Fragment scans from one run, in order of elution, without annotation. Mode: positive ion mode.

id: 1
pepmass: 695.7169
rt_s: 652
mz_array: [695.716,693.471,684.714,684.465,253.100,226.950,197.077,181.083,137.057,123.041]
intensity_array: [100,2,1,1,1,1,1,1,1,2]

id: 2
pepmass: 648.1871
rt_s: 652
mz_array: [648.186,329.153,271.113,255.120,237.108,209.076,197.078,181.083,137.056,123.042]
intensity_array: [100,3,2,1,2,2,2,1,3,2]

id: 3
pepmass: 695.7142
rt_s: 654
mz_array: [695.714,693.474,692.810,684.705,684.455,329.155,226.948,197.076,137.053,123.040]
intensity_array: [100,1,1,1,1,1,1,1,1,2]

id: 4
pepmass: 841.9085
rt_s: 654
mz_array: [841.909,840.242,838.530,838.393,832.093,824.042,822.891,822.558,822.222,226.951]
intensity_array: [100,1,1,1,1,1,1,1,1,1]

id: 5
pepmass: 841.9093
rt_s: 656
mz_array: [841.909,840.391,840.252,838.397,824.053,823.795,822.564,226.950]
intensity_array: [100,1,1,1,1,1,1,1]

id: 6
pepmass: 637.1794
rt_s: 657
mz_array: [637.178,635.397,329.154,267.117,226.949,197.076,181.081,158.963,137.056,123.041]
intensity_array: [100,2,3,2,5,3,2,3,2,3]

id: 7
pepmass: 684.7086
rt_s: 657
mz_array: [684.708,681.445,648.180,329.157,237.108,193.081,181.083,179.065,137.056,123.041]
intensity_array: [100,3,2,2,2,1,2,1,2,2]

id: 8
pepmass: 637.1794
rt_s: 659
mz_array: [637.178,329.155,307.146,237.106,226.950,209.077,181.082,158.962,137.056,123.040]
intensity_array: [100,2,1,3,4,2,3,4,2,2]

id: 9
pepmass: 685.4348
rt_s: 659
mz_array: [685.432,673.699]
intensity_array: [100,1]

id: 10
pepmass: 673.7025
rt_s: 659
mz_array: [673.702,671.588,670.449,670.193,659.189,329.155,200.950,197.077,181.083,123.041]
intensity_array: [100,9,10,4,6,6,5,4,5,6]

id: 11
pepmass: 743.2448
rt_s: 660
mz_array: [743.244,741.706,739.991,739.744,728.733,707.222,706.974,706.721,706.468,123.039]
intensity_array: [100,4,6,5,5,7,11,9,4,4]

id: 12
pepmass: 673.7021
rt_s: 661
mz_array: [673.703,671.588,670.449,329.155,255.122,237.108,197.075,181.081,137.056,123.042]
intensity_array: [100,12,4,8,4,4,5,6,4,7]

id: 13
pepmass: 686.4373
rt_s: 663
mz_array: [686.436,684.710,684.458]
intensity_array: [37,100,67]

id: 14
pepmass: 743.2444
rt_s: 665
mz_array: [743.245,741.609,740.837,740.498,740.235,731.992,707.230,706.978,706.720,706.474]
intensity_array: [100,3,3,4,3,3,3,3,5,3]

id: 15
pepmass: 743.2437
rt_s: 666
mz_array: [743.245,741.687,741.633,740.833,740.498,732.235,731.987,725.485,706.977,706.720]
intensity_array: [100,3,3,3,7,3,5,3,4,3]

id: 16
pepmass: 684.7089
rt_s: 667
mz_array: [684.709,681.450,329.152,255.121,237.107,209.079,197.077,181.082,137.057,123.041]
intensity_array: [100,1,1,1,1,1,2,1,1,2]

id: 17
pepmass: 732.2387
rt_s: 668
mz_array: [732.239,728.984,707.474,707.147,706.813,706.478,706.143,695.969,695.720,226.949]
intensity_array: [100,5,4,7,10,17,10,6,4,4]

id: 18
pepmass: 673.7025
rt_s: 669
mz_array: [673.702,671.592,670.452,329.157,255.116,223.092,200.950,195.097,181.082,123.041]
intensity_array: [100,5,3,2,2,2,2,2,2,4]

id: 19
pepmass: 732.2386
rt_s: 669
mz_array: [732.238,730.484,729.605,728.991,706.812,706.479,706.144,695.969,695.710,123.040]
intensity_array: [100,5,3,5,4,9,4,4,3,4]

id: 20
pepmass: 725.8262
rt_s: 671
mz_array: [725.826,722.483,722.237,721.987,710.474,710.224,706.724,706.475,686.435,685.430]
intensity_array: [100,2,4,2,2,4,2,3,4,8]

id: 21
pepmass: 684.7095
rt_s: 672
mz_array: [684.710,681.453,673.451,329.153,255.119,237.105,197.076,181.082,137.055,123.041]
intensity_array: [100,2,2,2,2,2,2,2,1,3]

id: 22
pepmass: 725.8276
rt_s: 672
mz_array: [725.827,722.481,722.236,710.476,710.225,709.981,706.726,706.474,686.438,685.437]
intensity_array: [100,2,4,2,3,3,2,2,3,7]

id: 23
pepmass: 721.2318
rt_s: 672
mz_array: [721.232,719.470,718.478,717.978,717.728,685.442,684.963,684.711,438.284,123.041]
intensity_array: [100,4,3,4,4,5,4,6,4,3]

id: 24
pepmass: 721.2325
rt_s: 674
mz_array: [721.232,717.981,685.436,684.961,684.704,684.455,496.323,438.285,255.119,123.040]
intensity_array: [100,4,6,5,6,3,3,5,3,6]

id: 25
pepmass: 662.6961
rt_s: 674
mz_array: [662.696,329.154,255.118,223.094,209.079,197.076,195.097,181.082,137.055,123.041]
intensity_array: [100,6,4,6,4,5,5,4,5,8]

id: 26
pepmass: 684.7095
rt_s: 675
mz_array: [684.709,673.453,237.107,211.091,209.075,197.076,195.098,181.081,137.056,123.041]
intensity_array: [100,2,3,2,3,2,3,2,3,4]

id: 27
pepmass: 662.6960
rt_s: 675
mz_array: [662.695,329.154,323.144,255.117,237.107,226.950,197.076,181.082,137.057,123.040]
intensity_array: [100,5,3,4,4,3,6,6,5,8]

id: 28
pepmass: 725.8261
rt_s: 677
mz_array: [725.826,722.233,721.981,710.730,710.475,710.226,709.972,686.437,685.433,123.041]
intensity_array: [100,3,1,1,3,3,2,2,4,1]

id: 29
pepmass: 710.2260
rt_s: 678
mz_array: [710.227,707.475,706.969,706.721,695.968,695.712,673.955,673.701,197.077,123.041]
intensity_array: [100,9,7,8,5,8,5,9,5,5]

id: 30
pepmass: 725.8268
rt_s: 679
mz_array: [725.826,722.483,722.234,721.985,710.729,710.477,710.223,709.976,686.435,685.430]
intensity_array: [100,1,3,2,2,4,3,2,2,4]

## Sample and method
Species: Mus musculus
Acquired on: maXis
Preparation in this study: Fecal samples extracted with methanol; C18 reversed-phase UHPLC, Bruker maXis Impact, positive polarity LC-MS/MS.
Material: feces
Method: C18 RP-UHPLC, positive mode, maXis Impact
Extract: methanol
Project: SEED Mouse Fecal
Accession: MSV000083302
